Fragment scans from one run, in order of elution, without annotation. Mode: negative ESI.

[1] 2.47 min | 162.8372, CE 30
61.987|42 / 87.923|7 / 89.923|5 / 93.033|22 / 103.918|14 / 118.941|6 / 119.048|39 / 120.044|28 / 135.043|6 / 136.039|28 / 162.837|1000

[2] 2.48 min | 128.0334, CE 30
82.028|27 / 85.027|6 / 128.033|1000

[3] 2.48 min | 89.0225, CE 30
60.991|178 / 71.012|31 / 87.007|14 / 89.023|1000

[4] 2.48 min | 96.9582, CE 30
78.957|1000 / 96.958|754

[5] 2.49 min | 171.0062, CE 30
78.957|335 / 99.924|52 / 109.064|58 / 126.879|393 / 127.075|284 / 128.033|59 / 135.029|1000 / 171.005|74

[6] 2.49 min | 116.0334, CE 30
59.012|42 / 73.028|1000 / 74.023|70 / 98.023|44 / 99.007|93 / 99.924|416 / 116.034|125

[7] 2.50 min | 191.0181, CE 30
58.957|61 / 85.028|220 / 87.007|310 / 87.923|52 / 102.947|1000 / 111.007|860 / 129.017|58 / 135.029|50 / 146.937|320 / 191.018|180

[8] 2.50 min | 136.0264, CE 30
92.024|405 / 93.021|239 / 93.027|1000

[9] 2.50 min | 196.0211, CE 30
128.033|1000 / 152.903|75 / 160.840|108

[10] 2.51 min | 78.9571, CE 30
63.961|22 / 78.957|1000

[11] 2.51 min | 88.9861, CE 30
59.012|41 / 60.991|1000 / 71.012|70 / 87.007|193 / 88.986|540

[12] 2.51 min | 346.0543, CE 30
78.957|1000 / 96.968|337 / 134.045|88 / 150.978|47 / 211.000|57 / 217.930|85 / 346.054|515

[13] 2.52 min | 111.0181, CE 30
62.044|7 / 67.017|8 / 67.028|11 / 68.012|8 / 70.010|13 / 70.028|10 / 83.012|7 / 111.018|1000

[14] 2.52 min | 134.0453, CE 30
92.024|1000

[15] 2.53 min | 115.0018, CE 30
59.012|159 / 71.012|1000 / 71.048|142 / 72.044|168 / 74.023|368 / 88.038|190 / 97.929|53 / 98.023|182 / 99.924|165 / 115.002|218

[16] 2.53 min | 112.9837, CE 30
68.994|1000 / 69.033|151 / 85.028|105 / 112.984|50

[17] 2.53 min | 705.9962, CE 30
230.854|94 / 248.864|92 / 262.915|67 / 272.865|79 / 302.875|43 / 344.886|87 / 413.906|359 / 438.902|46 / 456.913|1000 / 457.914|58 / 474.923|399 / 475.936|49 / 488.903|68 / 659.992|426 / 660.991|57

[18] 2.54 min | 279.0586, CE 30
128.033|1000 / 134.022|240 / 223.962|49 / 279.059|133

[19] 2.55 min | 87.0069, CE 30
59.012|36 / 59.984|20 / 72.002|16 / 87.007|1000

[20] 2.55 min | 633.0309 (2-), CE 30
96.968|84 / 111.018|56 / 158.924|196 / 176.934|98 / 230.854|50 / 248.864|57 / 260.956|45 / 272.864|62 / 272.956|222 / 282.037|207 / 300.047|50 / 323.027|88 / 326.042|54 / 328.057|51 / 344.885|56 / 362.003|119 / 384.983|402 / 385.986|40 / 402.993|144 / 413.906|203 / 414.912|44 / 415.921|73 / 456.912|514 / 457.915|74 / 458.913|69 / 474.923|245 / 488.902|47 / 606.072|1000 / 607.075|179 / 608.075|40 / 633.031|43 / 658.984|536 / 659.989|421 / 660.992|93

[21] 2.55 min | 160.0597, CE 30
59.012|47 / 70.028|160 / 72.044|77 / 73.028|53 / 74.023|1000 / 85.028|50 / 98.023|286 / 116.033|332 / 131.033|43 / 141.866|41 / 160.060|145

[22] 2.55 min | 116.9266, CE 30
72.007|20 / 73.028|395 / 74.023|34 / 99.007|44 / 99.924|153 / 116.927|1000

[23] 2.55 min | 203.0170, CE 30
135.029|1000

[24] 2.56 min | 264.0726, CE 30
128.033|1000 / 135.029|165 / 217.930|232

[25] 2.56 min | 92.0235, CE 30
65.013|248 / 92.024|1000

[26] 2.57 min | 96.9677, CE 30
78.957|1000 / 96.968|186

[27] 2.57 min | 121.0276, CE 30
61.987|14 / 66.033|16 / 94.028|204 / 108.020|9 / 121.028|1000

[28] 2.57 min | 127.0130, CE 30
57.089|104 / 82.028|1000 / 82.085|109 / 84.044|224 / 119.058|114

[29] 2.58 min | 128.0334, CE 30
82.028|11 / 128.033|1000

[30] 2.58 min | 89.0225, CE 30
60.991|162 / 71.012|34 / 87.007|23 / 89.023|1000

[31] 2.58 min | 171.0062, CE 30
78.957|330 / 99.924|72 / 109.064|64 / 126.879|352 / 127.075|230 / 128.033|62 / 130.085|43 / 135.029|1000 / 136.032|54

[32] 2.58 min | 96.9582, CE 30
78.957|1000 / 96.958|718

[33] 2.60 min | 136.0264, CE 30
92.024|366 / 93.020|242 / 93.027|1000

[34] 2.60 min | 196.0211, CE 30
128.033|1000 / 129.037|41 / 152.903|50 / 160.840|59

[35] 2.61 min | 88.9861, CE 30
60.991|1000 / 70.011|89 / 71.012|251 / 87.007|118 / 88.986|632

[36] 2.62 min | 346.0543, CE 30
78.957|1000 / 96.968|352 / 134.045|74 / 135.029|53 / 150.978|48 / 211.000|67 / 217.930|179 / 346.054|370

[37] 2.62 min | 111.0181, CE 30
67.028|10 / 68.012|11 / 78.957|8 / 83.048|10 / 111.018|1000

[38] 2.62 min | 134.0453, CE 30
92.024|1000

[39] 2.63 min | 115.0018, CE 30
59.012|51 / 71.012|1000 / 71.049|54 / 72.015|40 / 74.023|188 / 88.039|41 / 98.022|44 / 99.924|52 / 115.001|162

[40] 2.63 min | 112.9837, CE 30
68.994|1000 / 69.033|174 / 85.028|94 / 112.984|54

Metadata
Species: Homo sapiens
Run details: strain: RKO; genotype: wild type (negative control shRNA); method: negative mode, HSS T3 reversed phase; time: 72 h pyruvate deprivation; material: colorectal cancer cells; treatment: nicotinamide 10 mM for 6 h, then pyruvate deprivation
Title: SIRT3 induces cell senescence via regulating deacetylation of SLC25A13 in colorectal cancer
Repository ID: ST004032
